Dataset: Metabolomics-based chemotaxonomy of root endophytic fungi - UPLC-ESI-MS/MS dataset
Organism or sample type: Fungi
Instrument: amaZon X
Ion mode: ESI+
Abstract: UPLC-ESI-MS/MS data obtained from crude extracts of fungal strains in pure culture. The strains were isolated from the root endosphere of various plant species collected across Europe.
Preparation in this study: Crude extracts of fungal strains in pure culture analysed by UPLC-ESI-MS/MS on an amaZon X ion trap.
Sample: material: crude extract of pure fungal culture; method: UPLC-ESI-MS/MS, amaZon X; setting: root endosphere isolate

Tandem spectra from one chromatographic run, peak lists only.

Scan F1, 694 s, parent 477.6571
461.2803:15 460.3131:30 459.2961:100 458.2981:12 446.3595:4 445.1660:4 443.0279:4 440.2205:5 433.1582:4 419.2650:4 404.2719:4 394.2555:5 377.1086:7 371.1559:5 365.2655:5 363.2904:5 353.1774:9 348.0900:5 347.1799:4 337.1240:4 336.1239:5 335.2346:25 319.2534:4 317.2624:10 311.1953:7 293.1030:4 289.1917:4 183.0885:4

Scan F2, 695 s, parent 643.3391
641.3086:34 640.3149:29 626.4404:28 625.3616:47 624.5354:8 624.2944:37 623.4666:15 623.2781:34 613.2656:24 612.3539:8 553.2957:7 529.2313:28 528.2882:30 527.2484:16 459.1996:15 428.2917:36 427.1849:15 349.1194:20 347.1709:16 333.1928:14 331.0066:34 315.1492:12 303.0747:13 215.1018:27 214.1056:56 197.1420:40 196.1128:100 186.1114:12

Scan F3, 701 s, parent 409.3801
392.2070:18 391.2907:62 379.2393:17 335.1529:10 322.2211:11 321.1787:37 310.1761:11 309.1595:49 307.1775:27 303.2594:11 296.2776:10 295.1837:32 293.1233:13 269.1833:13 268.1610:25 267.1293:100 265.1380:22 263.1641:20 251.2162:21 239.1383:16 227.1252:11 225.0890:10 223.1012:10 213.1132:39 211.1101:13 209.0618:12 195.0916:16 185.0771:14

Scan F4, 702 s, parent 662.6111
645.3585:39 644.3760:10 643.3738:40 642.5015:12 627.3654:14 607.3158:9 551.3020:7 550.2603:15 549.2659:100 543.2271:6 450.2379:8 449.2224:36 381.1808:9 369.2741:17 365.2717:7 363.2453:7 354.1548:8 352.1503:6 351.1999:22 350.1380:7 349.1835:22 347.1076:7 337.1829:21 336.1358:84 335.2652:7 334.1629:6 333.1239:25 218.1512:8

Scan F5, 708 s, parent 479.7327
470.8034:1 466.2406:2 463.2908:7 462.4799:6 462.2679:24 461.3105:100 449.1467:1 432.9918:1 431.3344:1 419.2406:2 366.7632:2 362.9593:1 355.1639:29 336.1782:2 331.1781:2 318.2349:4 317.2504:33 313.8072:1 233.1469:1 185.1078:19 136.9281:1

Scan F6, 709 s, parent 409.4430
392.3258:31 391.3041:73 390.1880:19 381.2643:10 373.2508:16 351.1981:23 322.1606:16 321.2130:32 309.1619:24 307.1168:12 295.1974:22 293.1132:15 289.0829:11 285.1600:15 279.1902:10 269.1675:39 268.1900:93 267.1396:100 265.1059:21 263.1499:10 251.1525:16 227.1100:10 225.1456:14 215.1253:17 213.0837:15 211.1109:32 195.1282:12 185.0755:9

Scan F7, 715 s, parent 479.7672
463.2857:19 462.2562:26 461.2656:38 460.1019:2 449.2249:3 447.2235:6 433.3190:2 419.2095:4 383.2417:3 375.1274:5 371.1718:18 370.2726:3 365.3360:3 356.1988:5 355.1792:100 353.0715:4 352.1863:4 338.3391:2 336.2749:6 335.2451:3 334.1699:3 332.9972:2 318.0966:5 317.1314:5 295.1444:5 280.1783:2 248.8978:2 185.0661:3

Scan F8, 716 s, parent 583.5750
567.4113:14 565.3267:11 564.4780:9 523.1893:12 513.4294:10 479.2080:11 473.0532:11 465.3153:29 453.3998:8 421.2275:10 395.2409:25 387.1865:8 377.3343:7 353.1760:35 352.2007:15 351.8341:9 351.2116:21 335.1609:26 317.1913:35 307.1527:16 293.2127:35 253.0924:18 239.8408:9 239.0270:27 225.1577:18 196.0243:8 195.0118:100 193.0674:12

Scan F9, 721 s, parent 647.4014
645.2961:32 630.4193:18 630.1977:8 629.3421:44 628.3821:46 627.3729:100 617.2497:6 611.3480:18 610.2805:8 609.3036:19 587.3918:8 585.3428:11 557.2533:8 527.3994:7 441.2908:7 423.2516:7 385.0971:7 353.2220:37 351.1930:21 349.2102:19 337.1252:14 336.2110:17 335.1813:60 333.1746:33 331.2595:7 317.1765:37 295.2118:8 277.1886:9

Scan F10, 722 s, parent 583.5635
573.0554:14 567.4038:40 566.4962:24 565.2950:19 564.2740:23 563.4578:12 549.2645:18 481.2668:15 479.2930:28 465.2799:15 453.3862:15 415.3076:32 369.2453:16 353.1794:26 351.2190:25 335.1631:30 333.1568:32 317.1262:18 310.2548:14 309.1363:17 297.1417:53 293.1851:75 291.1786:17 277.1403:14 271.1211:13 253.0441:21 239.0458:35 195.0023:100

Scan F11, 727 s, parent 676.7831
658.1658:2 657.3634:2 654.0535:2 643.2526:3 636.3045:2 632.4494:3 565.3103:5 564.2674:22 563.2440:100 550.2893:15 549.2872:44 548.6479:3 464.2156:10 463.2086:27 450.2415:2 449.2249:13 368.3711:2 368.1455:8 355.0502:2 354.1187:10 351.2051:8 350.1789:54 337.1249:18 336.1595:91 233.0700:2 232.1047:4 218.0795:11 196.0844:2

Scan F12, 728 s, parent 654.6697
637.3292:14 636.8385:6 636.3654:16 635.3307:23 627.2091:12 626.3713:38 624.2430:7 623.3321:35 543.2219:7 542.2124:7 541.2585:39 528.2615:8 527.1512:20 499.2912:7 494.3053:6 457.1204:11 441.2787:13 441.0902:10 427.2026:13 347.1830:7 332.3208:6 229.2489:9 228.0792:20 214.0558:28 210.1328:100 197.0952:10 196.0644:73 186.1199:7

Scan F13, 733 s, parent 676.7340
659.3291:24 658.3755:17 657.2874:43 643.2802:22 565.3286:10 564.2305:23 563.3090:100 550.2784:10 549.2831:35 511.2674:21 481.1657:13 463.2957:15 449.2342:13 383.1842:11 368.2051:13 367.1914:14 365.1670:11 363.1978:42 354.2829:11 351.1525:16 350.1802:36 349.1293:15 337.1465:21 336.1601:84 333.2216:35 331.1188:31 232.1030:16 218.1292:17

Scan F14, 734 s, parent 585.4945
569.6143:2 568.3875:3 567.6158:4 567.3866:24 566.4829:54 550.4551:7 549.5090:17 548.4265:21 533.3218:3 531.3839:3 448.3022:2 447.2661:3 417.3549:3 416.2888:3 415.3543:8 413.1903:2 332.1636:2 329.3201:3 328.2315:6 320.2643:2 319.2023:4 311.2510:10 310.3131:10 295.0438:3 294.1866:19 293.1912:100 275.0419:5 194.9097:2

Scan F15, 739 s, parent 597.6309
578.2557:9 563.2842:4 562.5282:4 511.2004:6 496.3098:8 495.2254:12 494.2082:5 493.2501:12 480.4274:4 479.2048:16 465.2053:4 451.2890:8 449.2622:8 437.2586:9 436.1957:5 435.2730:34 368.2630:8 367.2345:43 366.2970:7 365.2362:53 349.2486:10 337.1696:5 265.2036:5 254.0567:10 253.0597:100 235.0650:8 225.0865:12 209.0142:10

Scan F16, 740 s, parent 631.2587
614.4197:28 613.3660:56 612.3431:28 611.3759:65 596.4163:6 595.4056:5 585.2922:9 584.3898:7 567.1807:5 481.3573:7 354.1828:11 353.2426:62 351.1523:5 338.2171:10 337.2207:95 336.2755:13 335.2120:75 334.0907:8 333.1194:12 331.1580:5 319.2774:11 318.1898:36 317.1796:100 315.2225:6 307.2111:12 293.1440:15 279.2310:5 261.2700:10

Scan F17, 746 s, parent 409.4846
393.2809:17 392.2125:5 391.2597:31 381.1889:5 363.2362:5 321.2282:5 311.1882:5 285.1259:7 284.1124:5 283.0420:4 281.1995:6 270.1058:22 269.1488:100 268.1692:6 267.1409:15 265.1506:6 253.1216:6 251.1270:12 241.0561:5 237.1837:7 225.1377:9 213.1186:5 212.0892:11 211.1210:75 199.1167:8 175.0956:5 173.0448:5 169.1322:9

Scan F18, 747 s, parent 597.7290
581.3766:16 580.4584:16 579.5446:11 579.1852:20 578.4421:53 563.2390:7 511.1647:14 493.3073:19 480.2694:8 479.2585:10 469.2544:9 462.1837:17 461.2025:40 451.2997:7 449.3458:8 443.2504:8 435.2590:14 367.2569:51 366.1983:8 365.2266:42 351.1475:11 349.2598:22 317.2106:10 307.2267:8 254.0724:15 253.0765:100 225.0556:8 207.0989:8

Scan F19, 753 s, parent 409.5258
393.2467:15 392.2802:17 391.2778:34 390.2571:20 381.2840:11 374.2048:14 339.2537:8 321.1500:11 285.1396:8 284.1721:9 283.1887:10 281.1596:8 270.1701:25 269.1691:100 267.1288:18 265.1386:16 251.1353:16 241.0980:9 239.1316:9 238.0843:9 227.1395:8 225.1000:9 212.0986:11 211.1352:57 201.0825:7 199.1256:10 175.1531:9 147.0973:9

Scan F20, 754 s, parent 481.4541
472.3657:2 465.3353:3 464.3296:4 463.2948:3 462.8976:2 462.1650:2 453.3246:17 441.2718:1 440.2093:1 439.1145:2 437.2216:1 436.2926:1 435.5012:1 435.2222:2 408.1665:1 407.1641:3 377.2406:1 357.1300:4 356.1772:14 355.2000:100 310.0262:1 296.1155:1 280.0767:2

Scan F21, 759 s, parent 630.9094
614.5007:1 613.3791:5 612.4095:9 611.3751:20 353.2263:1 338.2040:1 337.2148:5 336.1104:5 335.2057:21 334.2656:3 333.1760:5 320.2684:1 319.2267:7 318.1674:21 317.1724:100 315.2081:2

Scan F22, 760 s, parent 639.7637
624.1957:7 623.3450:91 622.3347:40 621.3591:63 620.1409:4 609.3871:17 608.3463:39 607.3195:100 605.2604:18 603.2552:5 555.1546:5 527.2627:4 499.2191:10 459.2788:8 438.2407:5 349.2243:8 347.1050:11 335.0947:5 333.1898:11 329.1854:9 326.0541:4 318.3347:4 317.2569:9 316.1628:16 315.1786:91 261.0841:5 246.9668:7 221.1154:4

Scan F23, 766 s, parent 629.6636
613.4303:6 612.3870:14 611.3894:47 610.9540:3 610.3436:17 609.3544:6 593.3610:2 592.2855:2 586.2764:2 585.3228:10 569.4744:2 521.2559:2 353.2648:6 351.1465:7 338.1774:3 337.3344:3 336.1631:8 335.1687:50 334.2163:3 333.2018:14 319.1437:9 318.1665:20 317.1718:100 316.2126:7 315.1899:19 295.2016:2 294.1405:3 293.2178:29

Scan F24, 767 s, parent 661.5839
645.3867:14 644.3853:14 643.4415:43 642.3563:15 641.4146:14 612.3884:3 599.2495:6 585.2923:12 491.3448:5 368.2338:6 367.3821:4 367.2277:27 365.1696:7 353.2194:24 351.1890:7 350.2224:22 349.2285:100 348.1642:3 347.2028:10 337.2042:6 336.1844:7 335.1378:9 333.1958:5 331.1975:16 318.2960:3 317.2068:16 295.2178:8 293.2131:3

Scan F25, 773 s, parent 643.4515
627.3134:4 626.4171:6 625.3558:15 624.3629:9 624.1052:2 623.3736:30 610.3098:2 609.4869:4 609.2538:6 556.2286:2 485.3777:2 473.2903:2 351.1399:2 349.1426:6 348.2131:4 347.2385:22 338.2177:2 337.2401:11 336.1671:12 335.1953:54 334.2212:3 333.2288:12 332.2467:16 331.2259:100 330.2925:5 329.2229:28 318.1434:2 317.1191:10

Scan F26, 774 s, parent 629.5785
613.3763:31 612.3196:28 611.3718:92 611.0908:10 610.3494:41 595.4191:5 594.4048:8 592.3069:9 585.3594:13 566.3879:5 487.2831:8 457.3402:5 354.1548:9 353.2090:42 352.1058:4 351.1386:5 337.1915:17 336.2236:7 335.1735:93 333.1937:14 325.2969:5 319.2311:11 318.2593:27 317.1609:100 315.1717:15 293.2524:19 291.1127:6 193.0570:11

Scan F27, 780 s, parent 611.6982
602.7094:2 593.6480:2 548.3986:2 526.8364:1 497.2722:1 494.4803:2 481.3041:1 478.1227:1 338.2770:3 337.2295:6 336.1900:13 335.1813:93 334.1619:10 333.1794:45 331.0845:2 319.2264:2 317.2719:15 315.1420:7 303.2028:2 302.1436:5 301.1998:25 300.1552:20 299.1754:100 298.1419:4 297.2536:3 297.1224:13 269.0182:2 247.8968:2

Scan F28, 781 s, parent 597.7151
579.3257:12 578.3175:12 511.2669:8 493.2472:12 480.3355:10 479.2150:11 457.1503:8 411.1932:9 410.2112:9 409.2289:43 368.2124:13 367.2263:51 366.1511:16 365.2466:21 351.2201:24 350.2735:12 349.2131:34 335.1982:15 317.2323:30 293.1217:8 291.1641:8 279.1760:9 265.1020:7 253.0909:23 210.0232:12 209.0431:100 195.9659:9 195.0005:68

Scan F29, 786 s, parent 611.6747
595.2505:12 593.3000:17 592.3336:8 576.1011:7 546.1308:8 545.7324:6 409.1803:7 338.1793:6 337.1693:21 336.3508:13 335.1666:100 334.1856:29 333.2681:13 333.1548:67 319.1850:14 318.3287:19 317.2041:41 316.1406:41 315.0987:41 314.1422:6 301.1327:25 300.1512:26 299.1809:100 298.0640:11 297.1648:45 293.2557:7 279.2339:9 269.1493:15

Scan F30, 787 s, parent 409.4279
392.2739:18 391.2547:100 390.2229:7 373.1936:4 365.1846:6 364.3080:3 351.2426:4 339.2137:5 325.1581:7 324.2421:5 321.2302:5 307.1787:9 286.2356:5 285.1995:20 284.1419:19 283.1589:12 268.1114:4 267.1513:18 265.1808:9 251.0538:4 249.1244:7 229.1060:7 211.0999:4 207.1012:6 195.1927:3 173.0710:4 171.0508:4 159.1174:4
